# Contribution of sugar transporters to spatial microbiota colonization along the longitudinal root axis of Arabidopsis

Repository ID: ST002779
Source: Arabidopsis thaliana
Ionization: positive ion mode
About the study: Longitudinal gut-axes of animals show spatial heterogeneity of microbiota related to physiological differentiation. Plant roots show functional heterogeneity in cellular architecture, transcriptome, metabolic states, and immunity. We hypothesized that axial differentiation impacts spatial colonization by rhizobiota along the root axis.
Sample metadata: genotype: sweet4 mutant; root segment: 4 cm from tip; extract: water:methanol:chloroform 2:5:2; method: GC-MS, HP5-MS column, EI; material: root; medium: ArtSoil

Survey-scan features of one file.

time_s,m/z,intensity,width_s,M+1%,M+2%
769,277.1,2.2e3,2,-,-
769,217.1,1.5e4,3,-,-
769,103.0,1.4e4,2,14,-
769,307.1,1.1e4,2,33,15
769,189.0,4.7e3,2,-,-
769,160.0,2.5e3,2,-,-
770,187.1,2.1e3,3,-,-
770,204.1,6.2e3,2,-,-
771,333.1,1.8e3,1,28,-
771,139.0,1.8e3,2,-,-
771,157.0,6.3e3,2,-,-
771,84.0,5.8e3,2,-,-
771,90.0,4.9e3,2,-,-
771,158.0,4.2e3,2,-,-
771,229.1,4.1e3,2,-,-
771,275.1,3.0e3,2,-,-
772,83.1,5.7e3,2,-,-
772,230.0,2.5e3,2,-,-
772,243.0,2.0e3,2,-,-
772,220.0,2.5e3,2,-,-
774,240.0,1.8e3,2,-,-
774,224.0,2.8e3,2,-,-
774,181.0,2.8e3,2,-,-
774,255.0,2.3e3,2,-,-
774,128.1,1.7e4,2,-,-
774,116.1,1.4e4,2,-,-
774,85.1,9.2e3,2,-,-
774,109.1,4.7e3,2,-,-
774,183.0,4.2e3,2,-,-
774,166.0,4.1e3,2,-,-
774,211.1,3.6e3,2,-,-
774,98.0,3.5e3,2,-,-
774,188.1,3.3e3,2,-,-
774,114.0,2.2e3,2,-,-
774,301.1,2.1e3,1,-,-
774,202.0,1.8e3,2,-,-
774,197.0,1.7e3,2,-,-
774,232.1,6.1e3,2,28,15
774,216.1,3.5e3,2,-,-
774,110.0,2.7e3,3,-,-
774,316.1,2.5e3,2,-,-
774,169.0,1.8e3,2,-,-
774,66.9,2.2e3,54,-,-
775,273.1,2.3e3,2,-,-
775,165.0,2.3e3,2,-,-
775,221.1,6.0e3,2,-,-
775,292.2,1.2e4,2,25,8
775,129.0,9.7e3,2,-,-
775,306.1,3.7e3,1,-,-
775,288.1,3.5e3,2,28,-
775,145.0,3.0e3,3,-,-
775,171.0,2.3e3,3,-,-
775,89.0,2.0e3,6,-,-
775,272.0,1.7e3,2,-,-
775,275.1,8.5e3,2,26,-
775,261.1,2.0e3,3,-,-
775,307.1,1.8e3,2,-,-
777,111.1,2.1e3,3,-,-
778,99.1,4.1e3,2,-,-
778,83.1,3.4e3,3,-,-
778,96.0,2.5e3,3,-,-
778,180.1,2.4e3,2,-,-
778,81.0,2.2e3,3,-,-
778,109.0,1.9e3,2,-,-
778,220.0,1.8e3,2,-,-
778,160.0,6.4e3,2,-,-
778,231.1,5.8e3,2,-,-
778,189.0,4.2e3,2,-,-
778,258.1,3.8e3,2,-,-
778,144.1,3.2e3,2,-,-
778,98.0,2.8e3,3,-,-
778,137.1,2.8e3,2,-,-
778,179.1,2.5e3,2,-,-
778,82.1,2.3e3,3,-,-
778,154.0,2.1e3,2,-,-
778,230.1,8.4e3,2,-,-
778,102.0,8.0e3,2,-,-
778,128.0,6.1e3,2,-,-
778,123.1,3.6e3,2,-,-
778,321.1,3.4e3,2,28,18
778,191.0,3.3e3,3,-,-
778,257.1,2.7e3,3,-,-
778,143.0,2.5e3,2,-,-
778,142.0,2.1e3,3,-,-
778,161.0,2.0e3,2,-,-
778,162.0,1.9e3,2,-,-
778,259.0,1.7e3,4,-,-
778,362.2,8.1e3,2,35,17
778,245.1,3.6e3,3,-,-
778,114.0,1.8e3,2,-,-
779,255.0,3.5e3,2,-,-
779,345.1,4.1e3,1,36,24
779,309.1,2.3e3,2,30,-
780,307.1,3.5e3,2,29,-
780,319.1,3.1e3,3,-,-
781,139.0,5.0e3,2,18,-
781,86.0,1.1e4,2,-,-
781,72.0,8.2e3,3,-,-
781,84.1,8.2e3,2,-,-
781,267.1,7.2e3,2,23,12
781,98.1,7.0e3,2,-,-
781,224.0,5.3e3,1,19,12
781,236.0,4.7e3,2,23,15
781,112.0,4.0e3,1,-,-
781,252.0,3.6e3,2,22,17
781,165.0,2.4e3,2,18,-
781,70.1,5.8e3,2,-,-
781,266.0,1.9e3,2,-,-
781,82.0,1.7e3,2,-,-
782,83.0,3.2e3,2,-,-
782,272.1,2.9e3,3,-,-
782,93.0,1.7e3,3,-,-
782,171.0,4.1e3,2,-,-
782,115.0,3.7e3,4,-,-
782,81.0,3.6e3,2,-,-
782,231.1,2.8e3,2,-,-
782,99.0,2.4e3,2,-,-
782,145.0,2.0e3,2,-,-
782,103.0,1.4e4,2,12,-
782,133.0,1.2e4,2,-,-
782,243.1,1.0e4,2,-,-
782,117.0,9.2e3,2,-,-
782,143.0,7.9e3,1,-,-
782,142.1,4.9e3,2,-,-
782,116.0,4.8e3,2,-,-
782,155.1,4.5e3,2,-,-
782,245.1,3.2e3,2,-,-
782,332.1,2.7e3,1,-,-
782,169.0,2.6e3,2,-,-
782,273.1,2.5e3,2,-,-
782,305.1,2.1e3,1,-,-
782,183.0,2.0e3,2,-,-
782,159.0,1.9e3,2,-,-
782,199.0,1.9e3,2,-,-
782,118.9,1.8e3,3,-,-
782,163.0,1.7e3,2,-,-
782,161.0,6.1e3,2,-,-
782,244.1,4.0e3,2,-,-
782,317.1,3.2e3,2,-,-
782,157.0,3.1e3,5,-,-
782,177.0,2.3e3,2,-,-
782,203.0,2.2e3,2,-,-
783,128.0,5.0e3,3,-,-
783,170.0,1.9e3,2,-,-
784,242.2,7.1e3,3,-,-
784,221.1,1.1e4,2,25,17
784,281.0,3.6e3,2,-,-
784,340.9,2.0e3,2,-,-
785,207.0,6.3e3,2,-,-
785,295.0,4.2e3,2,-,-
785,369.1,2.0e3,2,39,-
785,296.1,1.8e3,2,-,-
785,156.0,3.3e3,3,-,-
785,173.0,2.4e3,2,-,-
785,269.1,2.2e3,2,24,-
786,191.0,3.6e3,2,-,-
787,159.0,1.9e3,3,-,-
787,146.1,3.0e3,2,-,-
788,197.1,3.8e3,6,-,-
788,212.1,2.2e3,7,-,-
792,160.0,2.3e3,2,-,-
794,299.0,2.5e3,1,26,-
795,202.1,3.0e3,2,-,-
795,150.0,3.0e3,3,-,-
795,216.1,1.1e4,2,-,-
795,230.1,5.4e3,2,-,-
795,115.0,5.1e3,2,-,-
795,139.0,4.5e3,2,-,-
795,304.1,4.4e3,2,-,-
795,301.1,3.8e3,1,33,25
795,329.1,3.8e3,2,-,-
795,145.0,3.5e3,2,-,-
795,419.2,3.2e3,1,37,23
795,87.0,2.9e3,3,-,-
795,84.0,2.3e3,3,-,-
795,255.1,2.2e3,2,-,-
795,112.0,2.1e3,2,-,-
795,214.1,2.0e3,2,-,-
795,106.0,1.8e3,40,-,-
795,331.1,1.8e3,2,-,-
795,288.1,1.7e3,1,-,-
795,157.0,1.5e4,2,-,-
795,190.0,1.3e4,2,-,-
795,126.0,1.0e4,3,-,-
795,221.1,8.2e3,2,27,16
795,188.1,6.8e3,2,-,-
795,72.1,6.5e3,2,-,-
795,100.0,6.5e3,3,-,-
795,344.1,6.4e3,1,-,-
795,118.0,6.4e3,2,-,-
795,291.1,6.3e3,2,32,27
795,305.1,5.7e3,2,-,-
795,211.1,5.4e3,1,-,-
795,113.0,5.2e3,2,-,-
795,143.0,5.0e3,2,-,-
795,172.0,4.7e3,3,-,-
795,132.0,4.7e3,3,-,-
795,345.1,4.3e3,2,-,-
795,158.0,3.6e3,2,-,-
795,177.0,3.1e3,2,-,-
795,114.0,3.1e3,2,-,-
795,142.0,2.8e3,3,-,-
795,231.0,2.8e3,2,-,-
795,159.0,2.7e3,2,-,-
795,200.1,2.7e3,2,-,-
795,99.0,2.3e3,3,-,-
795,170.0,2.3e3,2,-,-
795,201.1,2.1e3,3,-,-
795,215.1,2.1e3,3,-,-
795,260.1,2.1e3,2,-,-
795,434.2,1.9e3,2,36,18
795,346.2,1.9e3,2,-,-
795,173.0,1.8e3,2,-,-
796,130.0,1.5e4,3,-,-
796,116.1,7.3e3,3,-,-
796,306.1,7.0e3,2,-,-
796,89.0,6.8e3,3,-,-
796,422.2,6.1e3,2,-,-
796,175.0,5.2e3,3,-,-
796,119.0,4.2e3,2,-,-
796,163.0,3.6e3,2,20,-
796,395.2,3.3e3,2,35,23
796,161.0,3.2e3,2,-,-
796,135.0,3.1e3,3,-,-
796,423.2,2.8e3,2,-,-
796,246.1,1.9e3,2,-,-
796,144.0,1.9e3,3,-,-
796,81.0,1.8e3,3,-,-
796,140.0,1.8e3,2,-,-
796,101.0,1.6e4,3,-,-
796,127.0,1.5e4,172,-,-
796,102.0,8.1e3,3,-,-
796,88.0,2.3e3,3,-,-
796,90.0,1.7e3,3,-,-
796,154.0,5.6e3,2,-,-
796,160.0,3.6e3,3,-,-
796,93.0,2.7e3,2,-,-
796,153.0,2.3e3,3,-,-
796,63.0,2.0e3,2,-,-
796,91.0,2.8e3,3,-,-
796,185.0,2.6e3,3,-,-
797,174.1,4.9e3,2,-,-
797,110.0,1.9e3,2,-,-
797,349.1,2.4e3,2,23,-
798,257.1,2.4e3,2,-,-
802,271.2,2.1e3,2,28,-
803,295.0,2.7e3,2,31,21
804,305.1,1.9e3,2,-,-
804,333.1,2.2e3,2,-,-
805,189.0,2.7e3,3,-,-
805,218.0,2.4e3,2,-,-
805,205.1,1.1e4,2,21,-
805,217.1,8.7e3,3,-,-
805,319.1,1.9e3,2,-,-
805,394.2,3.3e3,2,37,26
806,116.1,1.0e4,2,-,-
806,161.1,4.0e3,3,20,-
806,101.0,3.7e3,3,-,-
806,88.0,1.7e3,2,-,-
809,259.1,6.0e3,3,28,14
809,349.1,5.2e3,2,38,22
810,171.0,1.4e4,2,-,-
810,243.1,1.3e4,2,-,-
810,186.1,6.0e3,2,-,-
811,277.1,4.7e3,2,31,22
811,421.2,2.5e3,2,-,-
811,393.2,5.1e3,2,-,-
811,307.1,1.5e4,2,35,16
811,319.1,1.4e4,2,31,19
811,334.1,1.4e4,2,-,-
811,189.0,1.2e4,3,-,-
811,293.1,1.1e4,2,-,-
811,221.1,7.7e3,5,-,-
811,305.1,6.3e3,2,-,-
811,335.1,6.3e3,2,26,8
811,294.1,5.1e3,2,-,-
811,511.3,3.6e3,2,50,29
811,379.1,2.2e3,2,-,-
811,394.2,1.6e4,2,37,21
811,117.0,1.4e4,5,-,-
811,191.1,7.9e3,3,-,-
811,306.1,3.7e3,2,-,-
811,322.1,3.3e3,2,30,21
811,295.0,1.8e3,2,-,-
812,373.1,2.2e3,2,-,-
812,266.0,2.2e3,2,-,-
812,370.1,6.1e3,1,38,15
812,256.1,4.1e3,2,-,-
812,387.1,3.9e3,2,39,-
812,341.1,3.1e3,3,-,-
812,328.0,2.8e3,1,-,-
812,285.0,2.0e3,2,31,-
812,389.1,1.8e3,2,40,24
812,315.1,1.0e4,2,32,-
812,445.1,7.1e3,1,35,22
812,241.0,3.1e3,3,-,-
812,373.0,2.5e3,1,37,20
812,314.1,2.2e3,2,-,-
812,225.0,1.9e3,3,-,-
813,101.1,1.1e4,4,-,-
813,86.0,5.4e3,2,-,-
813,153.1,3.8e3,2,-,-
813,87.0,3.3e3,4,-,-
813,162.0,2.5e3,2,-,-
813,201.0,1.7e3,5,-,-
813,132.0,1.6e4,2,-,-
813,344.2,1.2e4,2,-,-
813,113.0,8.6e3,3,-,-
813,172.0,8.2e3,2,-,-
813,102.0,5.7e3,3,-,-
813,98.0,4.2e3,2,-,-
813,200.0,4.2e3,2,-,-
813,85.0,4.0e3,4,-,-
813,167.0,3.9e3,2,-,-
813,190.0,3.7e3,2,-,-
813,89.0,3.2e3,6,-,-
813,329.1,2.9e3,3,-,-
813,168.0,1.9e3,2,-,-
814,216.1,1.5e4,2,-,-
814,244.1,1.4e4,2,-,-
814,228.1,1.3e4,2,-,-
814,72.1,1.3e4,3,-,-
814,146.1,1.2e4,2,-,-
814,272.1,1.1e4,2,-,-
814,83.1,1.0e4,2,-,-
814,258.1,1.0e4,2,-,-
814,140.0,9.5e3,2,-,-
814,84.1,9.0e3,3,-,-
814,173.1,8.4e3,2,-,-
814,291.1,8.2e3,3,-,-
814,112.1,7.9e3,2,-,-
814,154.1,7.8e3,3,-,-
814,144.0,6.9e3,2,-,-
814,211.0,6.4e3,3,-,-
814,174.0,5.3e3,2,-,-
814,345.2,5.2e3,3,-,-
814,202.1,4.8e3,2,-,-
814,213.1,4.2e3,2,-,-
814,70.0,4.0e3,3,-,-
814,183.1,4.0e3,2,-,-
814,119.0,3.7e3,4,-,-
814,135.0,3.7e3,4,-,-
814,99.0,3.6e3,3,-,-
814,118.0,3.3e3,4,-,-
814,214.0,3.2e3,2,-,-
814,90.0,2.7e3,2,-,-
814,212.0,2.6e3,3,-,-
814,162.0,2.5e3,2,-,-
814,186.0,2.5e3,2,-,-
814,304.1,2.0e3,3,-,-
814,187.0,2.0e3,3,-,-
814,161.0,2.0e3,4,-,-
814,240.0,1.9e3,2,-,-
814,82.0,1.8e3,2,-,-
814,231.1,9.1e3,2,-,-
814,61.0,5.5e3,2,-,-
814,163.0,4.1e3,2,-,-
814,141.0,3.7e3,3,-,-
814,160.0,2.8e3,2,-,-
814,215.1,2.8e3,3,-,-
814,91.0,2.2e3,4,-,-
814,330.1,1.8e3,3,-,-
814,243.1,8.5e3,2,-,-
814,346.1,2.9e3,3,-,-
814,239.0,2.4e3,3,-,-
814,222.0,1.9e3,3,-,-
814,185.0,1.8e3,3,-,-
814,317.1,3.7e3,2,-,-
814,175.0,2.6e3,7,-,-
814,81.0,1.7e3,3,-,-
814,169.0,7.2e3,2,-,-
814,143.0,6.7e3,2,-,-
814,255.1,3.4e3,3,-,-
814,170.0,2.4e3,2,-,-
814,66.9,2.2e3,10,-,-
814,177.0,2.0e3,2,-,-
814,332.1,1.8e3,2,-,-
815,318.1,3.5e3,2,-,-
815,271.0,2.5e3,2,-,-
815,331.1,4.4e3,2,-,-
815,253.0,4.6e3,2,28,-
815,309.1,1.9e3,2,28,-
817,307.1,3.9e3,2,32,-
817,277.1,2.5e3,2,-,-
817,333.1,4.6e3,2,29,20
818,204.1,8.4e3,2,-,-
819,152.0,2.1e3,4,-,-
821,317.1,4.1e3,2,33,-
821,251.0,3.1e3,2,-,-
821,97.0,2.4e3,4,-,-
821,295.1,1.2e4,2,27,11
821,221.0,5.1e3,2,24,16
821,201.0,3.4e3,2,-,-
821,247.1,7.8e3,2,23,11
821,257.1,4.3e3,3,-,-
821,220.0,2.7e3,2,-,-
821,299.0,2.3e3,3,-,-
822,188.0,3.5e3,2,-,-
824,174.0,1.7e3,3,-,-
824,306.1,2.6e3,2,-,-
